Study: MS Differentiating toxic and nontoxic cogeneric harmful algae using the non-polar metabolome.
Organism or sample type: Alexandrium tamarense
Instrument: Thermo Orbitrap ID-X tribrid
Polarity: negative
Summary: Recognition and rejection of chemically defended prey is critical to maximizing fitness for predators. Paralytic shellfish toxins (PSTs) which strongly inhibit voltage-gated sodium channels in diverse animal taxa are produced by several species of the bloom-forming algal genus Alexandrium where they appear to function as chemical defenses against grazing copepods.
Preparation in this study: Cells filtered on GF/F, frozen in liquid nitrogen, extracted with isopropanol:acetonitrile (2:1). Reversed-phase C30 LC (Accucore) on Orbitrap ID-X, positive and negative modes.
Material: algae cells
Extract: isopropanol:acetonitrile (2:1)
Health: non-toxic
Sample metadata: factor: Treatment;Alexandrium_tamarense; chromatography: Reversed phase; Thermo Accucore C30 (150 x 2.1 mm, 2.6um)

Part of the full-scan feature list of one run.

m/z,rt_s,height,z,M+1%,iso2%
492.319,81,1.5e5,-,-,-
667.168,82,8.3e4,-,-,-
572.271,83,4.6e5,1,34,-
373.202,83,1.6e5,-,-,-
667.264,83,1.2e5,-,-,-
652.297,83,8.3e4,-,-,-
463.271,83,3.2e5,-,-,-
1013.455,83,1.7e5,1,82,-
889.448,83,1.6e5,1,56,-
589.143,83,1.3e5,-,-,-
543.282,83,1.1e5,-,-,-
672.114,83,1.0e5,-,-,-
422.140,83,9.3e4,-,-,-
627.211,84,1.1e5,-,-,-
309.174,84,4.0e5,-,-,-
1081.718,84,1.6e5,1,62,35
805.326,84,1.3e5,-,-,-
475.167,84,1.3e5,-,-,-
536.345,85,4.2e5,1,25,-
670.117,85,1.0e5,-,-,-
477.323,85,1.0e5,-,-,-
1055.536,85,8.8e4,-,-,-
253.093,85,8.5e4,-,-,-
465.018,85,8.4e4,-,-,-
1127.724,85,4.4e5,1,75,28
829.387,85,1.2e5,1,60,-
625.274,85,1.2e5,-,-,-
464.274,85,9.7e4,-,-,-
817.387,85,8.9e4,-,-,-
273.187,85,8.8e4,-,-,-
1065.565,86,3.4e5,1,78,23
623.256,86,1.2e5,-,-,-
1016.617,86,9.3e4,1,83,-
413.182,86,9.0e4,-,-,-
806.329,86,8.2e4,-,-,-
646.346,86,2.0e5,-,-,-
685.239,86,1.0e5,-,-,-
658.204,86,8.2e4,-,-,-
479.266,87,4.0e5,1,43,-
819.457,87,1.0e5,-,-,-
317.116,87,8.8e4,-,-,-
291.197,88,4.2e5,1,21,-
365.269,88,2.0e5,-,-,-
1067.580,88,1.7e5,1,56,-
200.859,88,1.4e5,-,-,-
591.140,88,1.1e5,-,-,-
645.343,88,4.2e5,-,-,-
323.168,88,2.2e5,-,-,-
275.202,88,1.8e5,-,-,-
439.190,88,1.0e5,-,-,-
568.963,88,1.0e5,-,-,-
637.323,88,8.9e4,-,-,-
635.214,89,2.1e5,1,46,-
558.327,89,1.8e5,-,-,-
857.418,89,1.0e5,1,60,-
197.808,89,3.5e5,-,-,-
638.254,89,2.0e5,1,32,-
671.163,89,1.3e5,1,47,-
195.811,90,3.0e5,-,-,-
395.259,90,2.4e5,1,26,-
592.264,90,1.9e5,1,47,-
199.805,90,1.9e5,-,-,-
551.195,90,1.6e5,1,50,-
790.447,90,1.4e5,1,63,-
725.379,90,9.9e4,-,-,-
538.751,91,3.4e5,-,-,-
391.001,91,1.1e5,-,-,-
721.365,91,1.0e5,1,43,-
620.313,91,9.8e4,-,-,-
580.349,91,4.1e5,1,38,-
536.233,91,1.4e5,-,-,-
279.164,91,1.2e5,-,-,-
623.344,91,1.2e5,-,-,-
688.425,92,1.1e5,-,-,-
1053.047,92,8.9e4,1,86,-
511.292,93,3.6e5,1,40,-
574.286,93,2.5e5,1,36,-
751.406,93,2.1e5,1,47,-
899.475,93,2.0e5,1,73,-
379.156,93,1.3e5,-,-,-
653.318,93,1.3e5,-,-,-
1069.596,93,1.3e5,1,51,-
1118.664,93,1.2e5,1,71,-
653.382,93,1.1e5,-,-,-
643.289,93,1.0e5,-,-,-
747.281,93,4.5e5,1,38,-
772.504,93,4.4e5,1,39,12
1018.632,93,4.2e5,1,52,21
556.349,93,3.7e5,1,38,-
633.303,93,3.3e5,1,42,-
671.349,93,2.9e5,1,27,-
353.233,93,2.4e5,1,28,-
1025.479,93,1.8e5,1,85,-
560.304,93,1.4e5,-,-,-
837.483,93,1.4e5,1,50,-
1055.045,93,1.3e5,1,47,62
312.168,93,1.3e5,-,-,-
376.249,93,9.4e4,-,-,-
619.019,93,9.0e4,-,-,-
543.186,93,8.5e4,-,-,-
